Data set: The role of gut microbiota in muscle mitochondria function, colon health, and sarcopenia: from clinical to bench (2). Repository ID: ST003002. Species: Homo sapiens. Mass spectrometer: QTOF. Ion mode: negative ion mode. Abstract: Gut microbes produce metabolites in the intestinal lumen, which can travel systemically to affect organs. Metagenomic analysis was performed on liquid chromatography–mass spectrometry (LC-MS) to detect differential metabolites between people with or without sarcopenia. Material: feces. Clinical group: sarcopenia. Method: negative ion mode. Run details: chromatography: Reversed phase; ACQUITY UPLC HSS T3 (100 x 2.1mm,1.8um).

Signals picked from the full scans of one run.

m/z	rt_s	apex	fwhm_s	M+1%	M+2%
305.150	240	3.4e3	3	13	-
316.913	240	2.2e3	3	-	-
318.910	240	1.9e3	4	-	-
97.060	241	2.7e3	3	-	-
155.065	241	1.7e3	3	-	-
329.102	241	6.2e3	3	16	-
392.098	242	5.3e3	3	19	-
365.079	242	2.5e3	3	21	37
220.062	244	1.3e4	3	11	-
128.051	244	2.6e3	3	14	-
146.062	244	1.8e3	4	-	-
423.119	244	1.4e3	3	28	-
204.067	245	5.3e4	3	8	-
144.045	245	6.7e3	4	12	-
158.061	245	6.1e3	4	12	-
249.051	245	2.2e3	4	-	-
328.931	245	2.0e3	3	19	71
174.056	245	2.0e3	3	-	-
130.066	245	1.5e3	3	-	-
193.050	246	5.2e3	3	11	-
101.061	247	6.9e4	3	4	-
319.129	248	4.5e3	3	19	-
335.161	248	3.2e3	5	18	-
259.145	248	2.5e3	3	19	-
303.134	248	1.7e3	4	-	-
197.808	249	9.2e3	170	-	-
199.805	249	4.6e3	170	-	-
195.811	250	8.2e3	170	-	-
327.086	250	3.8e3	3	18	-
219.978	253	1.6e3	29	-	-
307.166	254	1.5e3	3	-	-
101.061	256	5.4e4	3	4	-
315.123	257	1.5e4	3	15	-
165.041	257	2.4e3	3	20	-
289.905	257	1.6e3	3	-	-
378.118	257	1.5e3	3	-	-
157.087	259	1.9e3	32	-	-
165.072	260	1.9e4	3	9	-
121.082	260	1.4e4	3	8	-
319.129	261	1.6e3	6	-	-
323.113	262	1.8e3	3	24	-
303.135	263	1.8e3	4	-	-
259.145	263	1.8e3	3	25	-
337.176	263	1.5e3	3	-	-
335.161	263	2.5e3	3	18	-
235.000	264	2.0e4	3	9	8
174.997	264	4.3e3	4	8	-
150.002	264	1.9e3	4	-	-
278.990	265	1.9e4	3	13	9
245.139	265	3.0e3	3	12	-
187.098	265	2.5e4	3	8	-
125.097	265	2.0e3	3	-	-
337.176	267	2.5e3	3	16	-
261.161	267	2.2e3	3	-	-
359.077	267	4.1e3	4	17	-
329.102	267	1.5e3	3	-	-
217.003	269	2.3e3	30	-	-
219.846	269	6.2e3	34	-	-
235.139	269	5.3e3	3	14	-
121.029	270	2.8e3	3	-	-
241.144	270	1.8e3	3	-	-
144.045	271	2.3e3	3	-	-
255.822	271	4.6e3	34	-	-
221.843	273	3.9e3	35	-	-
209.949	274	1.4e3	14	-	-
159.102	275	5.2e3	19	10	-
257.819	275	4.7e3	34	-	-
259.816	275	1.5e3	35	-	-
135.046	276	6.9e3	3	11	-
293.079	276	3.9e3	3	17	-
297.883	276	2.3e3	4	-	-
220.023	276	2.2e3	4	-	-
91.056	277	2.0e5	3	4	-
317.151	277	4.8e4	3	12	-
380.145	277	4.1e3	3	18	-
295.886	277	2.6e3	4	-	-
353.127	277	1.5e3	3	-	-
257.166	277	3.3e3	4	18	-
319.164	277	2.1e3	4	18	-
355.141	277	1.9e3	4	-	-
455.217	277	1.5e3	3	-	-
217.048	278	1.5e3	5	-	-
621.327	279	1.6e3	4	39	-
591.318	282	1.9e5	6	26	-
689.284	282	4.8e3	8	30	-
297.097	282	3.5e3	3	16	-
627.290	282	3.5e3	7	33	31
382.161	282	2.1e3	4	22	-
547.327	282	2.1e3	7	31	-
654.313	282	3.5e4	5	25	-
687.269	283	4.4e3	7	33	-
625.278	283	3.1e3	8	36	-
589.303	283	1.8e5	6	29	-
652.298	283	3.1e4	5	27	-
283.118	283	7.3e3	5	14	-
593.331	284	2.2e4	4	22	4
61.989	284	7.3e3	11	-	-
656.325	284	3.8e3	5	28	-
545.312	284	2.2e3	7	33	-
199.098	284	2.2e3	7	-	-
243.124	284	8.1e3	3	9	-
257.129	284	1.6e3	4	22	-
317.150	285	9.5e3	3	17	-
380.146	285	6.4e3	3	16	-
619.311	286	1.5e3	10	37	-
343.082	287	2.1e3	3	26	-
382.161	288	2.9e3	3	20	-
319.166	289	1.1e4	3	18	-
319.129	289	1.6e3	4	-	-
363.181	289	1.9e4	3	16	3
319.190	289	7.4e3	3	17	-
317.175	289	2.3e3	3	18	-
259.181	289	1.7e3	3	-	-
533.223	291	1.6e3	6	-	-
207.102	292	4.8e3	3	13	-
376.103	292	3.8e3	5	23	-
313.108	293	1.8e3	5	26	-
470.229	294	4.5e3	6	26	-
259.025	295	2.1e4	10	10	2
201.113	295	1.4e3	4	-	-
253.050	298	5.0e3	3	17	-
141.868	298	1.8e3	43	-	-
201.113	302	4.1e3	3	-	-
160.842	305	5.2e3	124	-	-
199.805	305	4.3e3	130	-	-
195.811	307	7.7e3	131	-	-
376.103	308	6.6e3	3	22	-
313.108	308	5.8e3	3	19	-
407.279	308	3.7e3	3	21	-
349.084	308	1.8e3	3	-	-
358.092	308	1.5e3	3	27	-
492.278	308	1.6e3	3	38	-
359.170	308	1.6e3	3	-	-
305.081	309	2.9e4	3	8	3
115.077	311	2.7e3	3	-	-
343.082	312	5.1e3	3	15	-
213.092	312	2.2e3	3	-	-
406.077	312	1.4e3	4	-	-
219.845	313	6.2e3	87	-	-
257.819	313	5.0e3	99	-	-
162.839	314	4.5e3	124	-	-
221.843	314	3.8e3	86	-	-
255.822	314	4.9e3	97	-	-
385.168	314	2.9e3	3	23	-
259.816	315	1.7e3	88	-	-
171.103	315	2.2e3	40	-	-
327.087	316	1.7e3	3	-	-
381.227	316	1.9e3	3	23	-
407.279	316	1.6e3	3	-	-
303.171	317	9.0e3	3	15	-
339.147	317	2.2e3	3	22	37
319.165	317	1.9e3	4	-	-
188.072	317	3.3e3	3	15	-
127.077	318	4.1e3	3	-	-
115.077	319	2.1e3	3	-	-
373.186	319	2.0e3	4	19	-
149.061	321	3.3e5	3	6	-
231.063	321	2.2e3	4	-	-
234.038	321	1.9e3	3	-	-
303.171	322	5.1e3	3	-	-
339.147	322	1.6e3	3	-	-
173.118	322	6.8e3	25	-	-
445.189	322	2.4e3	3	27	-
607.312	322	1.7e3	5	41	-
299.128	325	6.1e3	3	19	-
579.261	326	1.7e3	4	28	-
415.215	326	3.0e3	3	20	-
251.128	328	6.4e3	3	13	-
296.114	328	1.6e3	3	-	-
379.212	329	1.7e3	3	-	-
385.168	329	3.8e3	4	23	-
315.160	329	1.9e3	3	22	-
285.113	330	1.9e3	3	18	-
373.093	330	1.2e5	3	13	2
436.088	330	2.2e4	3	15	3
535.930	330	3.9e3	3	18	27
533.933	330	3.4e3	4	22	-
497.956	330	3.3e3	4	24	69
343.045	330	1.9e3	3	20	-
607.312	330	1.6e3	4	-	-
487.085	331	3.0e3	4	23	-
387.201	331	2.7e3	4	23	-
305.186	331	2.6e3	3	17	-
174.997	331	1.5e3	3	-	-
395.196	333	1.9e3	5	26	-
473.217	335	2.8e3	3	24	-
429.194	336	2.0e3	3	33	-
215.129	337	2.1e3	3	-	-
369.173	338	5.5e3	4	20	-
288.088	339	3.8e4	3	10	1
243.103	339	3.7e4	3	11	-
403.943	339	3.2e3	3	20	107
413.199	339	2.8e3	4	24	-
345.227	339	1.4e3	3	-	-
403.269	340	1.9e3	5	22	-
403.103	341	2.3e3	3	19	-
487.236	342	4.1e3	4	-	-
204.100	344	2.6e4	3	9	-
197.808	344	8.8e3	130	-	-
407.279	345	4.1e3	4	27	-
227.129	345	3.5e3	5	13	-
445.189	345	2.2e3	5	21	-
283.118	346	1.8e3	3	-	-
443.173	347	1.7e3	4	22	-
242.176	347	4.3e3	3	18	-
485.220	350	3.5e3	4	27	-
360.109	351	3.8e4	3	14	2
297.113	351	2.0e4	3	16	2
333.090	351	9.7e3	3	15	25
411.105	351	3.3e3	3	21	-
383.153	351	1.9e3	4	22	-
457.953	351	1.7e3	3	-	-
407.279	351	4.5e3	4	26	-
329.233	352	2.0e3	7	-	-
487.236	354	7.7e3	4	24	7
605.296	356	1.7e3	9	40	-
301.201	359	1.5e3	5	22	-
581.277	360	1.4e3	4	31	-
146.966	360	1.4e3	130	-	-
485.220	362	1.6e3	6	27	-
229.145	363	2.7e4	3	9	-
211.133	363	1.5e3	3	-	-
187.134	364	6.2e3	29	-	-
185.118	364	2.3e3	41	-	-
357.097	365	1.1e4	3	16	-
495.331	366	1.7e3	3	34	-
471.285	366	1.4e3	2	-	-
527.267	370	1.9e3	5	23	-
161.036	370	1.5e4	3	8	-
229.144	370	2.1e3	3	-	-
471.242	372	7.9e4	4	19	4
285.124	373	2.7e3	3	23	-
413.199	373	2.0e3	4	20	-
589.301	373	4.4e3	31	32	-
591.316	373	2.8e3	27	30	-
371.188	375	1.4e3	4	-	-
290.142	376	3.2e3	6	19	-
469.226	378	4.7e4	5	19	-
519.332	378	1.4e4	3	26	5
555.308	378	3.9e3	3	28	33
582.327	378	2.9e3	3	34	-
415.215	381	3.7e3	4	26	-
366.173	382	2.8e3	9	-	-
517.315	383	1.9e3	3	34	-
79.958	383	5.2e3	12	-	-
487.236	384	3.7e3	3	26	-
533.311	384	4.1e3	4	29	-
367.158	385	1.2e4	3	19	4
471.242	386	9.1e4	4	17	3
587.285	387	2.9e3	8	-	-
418.212	389	1.8e3	4	27	-
290.142	391	3.3e3	5	-	-
483.251	391	1.7e3	4	25	-
143.108	392	1.7e3	38	-	-
314.143	393	7.2e3	4	16	9
501.321	393	4.7e3	3	27	-
362.160	394	2.1e3	3	21	-
299.165	394	1.9e3	3	20	-
397.205	396	5.6e3	4	23	-
321.206	397	2.4e3	3	21	-
551.303	398	2.2e3	6	-	-
565.283	400	1.2e4	4	27	23
469.226	400	3.4e4	4	19	-
239.060	401	8.0e3	3	-	-
223.028	401	6.9e3	3	-	-
497.347	401	1.9e3	3	35	-
541.294	401	1.8e3	3	-	-
240.060	401	1.6e3	3	-	-
467.209	403	3.6e3	4	29	-
201.149	403	6.4e3	31	13	-
219.978	404	2.5e3	101	-	-
243.899	404	1.8e3	27	-	-
209.949	405	3.4e3	23	17	-
199.134	405	2.0e3	42	-	-
463.305	408	1.4e3	4	25	-
755.420	409	1.7e3	3	36	-
469.226	410	5.2e4	3	17	-
503.336	410	1.9e3	3	42	-
551.303	411	2.5e3	6	36	-
391.285	413	1.7e3	6	-	-
407.279	414	2.1e3	4	28	-
368.189	415	1.7e3	9	-	-
369.174	419	1.6e3	4	24	-
471.242	419	2.6e5	4	20	3
493.223	419	2.7e3	3	21	-
556.218	419	1.5e3	4	35	-
389.269	420	2.9e3	3	23	-
251.107	421	1.5e3	3	-	-
1063.563	421	4.6e3	3	52	-
1061.549	421	1.6e3	3	66	-
454.150	425	9.4e3	3	23	-
391.154	425	8.0e3	3	24	-
367.117	425	1.9e3	3	24	-
391.285	425	1.4e3	4	-	-
449.326	425	1.4e3	3	34	-
671.291	426	2.3e3	12	37	-
673.306	427	1.7e3	8	37	-
656.329	427	1.5e5	3	28	-
593.333	427	1.1e5	4	27	-
629.308	427	2.4e4	4	26	28
61.989	427	1.1e4	13	-	-
693.257	427	3.4e3	6	50	-
678.308	427	1.9e3	3	31	-
691.297	427	1.4e3	7	37	-
658.342	429	2.2e4	3	26	4
595.346	429	1.5e4	3	25	5
654.314	430	9.9e4	5	29	-
591.318	430	8.4e4	9	25	-
589.302	430	1.6e4	5	30	-
652.297	430	5.0e3	5	39	-
689.287	430	1.7e3	13	-	-
627.294	431	1.8e4	5	27	-
565.283	431	1.2e4	4	29	7
691.242	431	3.3e3	5	49	-
267.123	432	4.0e3	3	15	-
613.298	433	1.8e3	6	41	-
391.284	433	5.2e3	3	21	-
389.269	434	3.6e4	3	16	-
399.220	434	2.6e3	4	20	-
153.868	434	1.8e3	4	-	-
779.544	434	1.8e3	3	52	-
595.293	434	1.5e3	5	31	-
160.842	435	3.1e3	59	-	-
162.839	435	3.0e3	45	-	-
157.123	435	1.8e3	37	-	-
427.215	435	3.5e3	5	25	-
739.425	437	8.6e3	3	33	9
802.420	437	8.3e3	3	33	6
775.402	437	5.6e3	3	37	30
359.189	437	3.1e3	6	22	-
215.165	439	6.1e3	15	12	-
255.821	439	2.3e3	12	-	-
217.003	440	3.1e3	28	-	-
257.819	440	2.2e3	18	-	-
219.845	441	2.5e3	17	-	-
221.842	441	1.5e3	12	-	-
209.949	442	4.3e3	10	-	-
213.149	443	1.6e3	41	-	-
269.081	443	1.6e3	3	-	-
245.895	443	1.5e3	10	-	-
243.899	444	3.4e3	11	-	-
225.926	444	1.4e3	23	-	-
199.805	446	3.3e3	64	-	-
359.188	446	1.6e3	5	26	-
391.285	447	8.4e4	3	16	2
427.261	447	2.0e4	3	19	24
783.576	447	1.0e4	2	44	10
197.808	447	6.2e3	64	-	-
454.279	447	4.1e3	3	23	-
476.261	447	1.9e3	3	-	-
195.811	448	5.2e3	64	-	-
471.241	448	1.8e4	4	18	5
395.188	449	1.6e3	5	24	-
353.102	450	1.9e3	5	-	-
391.285	453	1.1e5	3	17	2
427.261	453	3.9e4	3	16	22
783.576	453	2.4e4	2	43	8
476.261	453	2.1e3	3	27	-
552.125	453	2.1e3	4	30	110
454.280	453	1.8e3	3	26	-
424.245	453	1.7e3	4	-	-
563.266	453	2.6e3	5	37	-
61.989	454	1.0e4	5	-	-
437.240	455	9.5e3	3	18	-
374.244	455	2.5e3	3	22	-
410.221	455	2.0e3	3	25	39
239.129	456	1.7e3	3	-	-
269.082	456	1.4e3	3	-	-
424.246	459	2.0e4	3	-	-
425.246	459	1.2e4	3	21	20
449.290	459	4.7e3	4	28	-
474.246	459	2.5e3	4	29	-
801.526	459	1.4e3	3	60	-
389.269	459	1.2e5	4	16	2
779.545	459	7.7e4	2	40	8
489.193	459	2.8e3	2	39	-
115.921	459	1.8e3	4	-	-
802.421	460	1.2e4	4	33	7
775.402	460	8.3e3	4	32	31
471.241	461	5.1e3	5	27	6
739.425	462	6.1e3	4	38	8
157.123	462	3.1e3	3	-	-
473.217	464	2.7e3	3	27	-
313.238	464	2.0e3	3	-	-
436.336	465	2.1e3	3	-	-
423.229	467	4.5e3	3	25	31
447.310	467	3.1e3	6	25	-
387.254	468	5.4e4	3	17	-
775.513	468	4.9e3	2	49	14
438.261	468	4.7e3	4	18	-
282.138	470	1.6e3	5	36	-
565.282	470	5.6e3	4	28	11
313.238	471	2.0e3	3	21	-
389.268	472	4.6e3	4	26	-
229.181	474	4.3e3	32	16	-
209.948	474	4.1e3	8	16	19
171.139	474	2.3e3	23	-	-
408.251	477	1.8e3	3	18	-
269.045	478	1.4e4	4	14	-
265.123	478	5.1e3	3	26	-
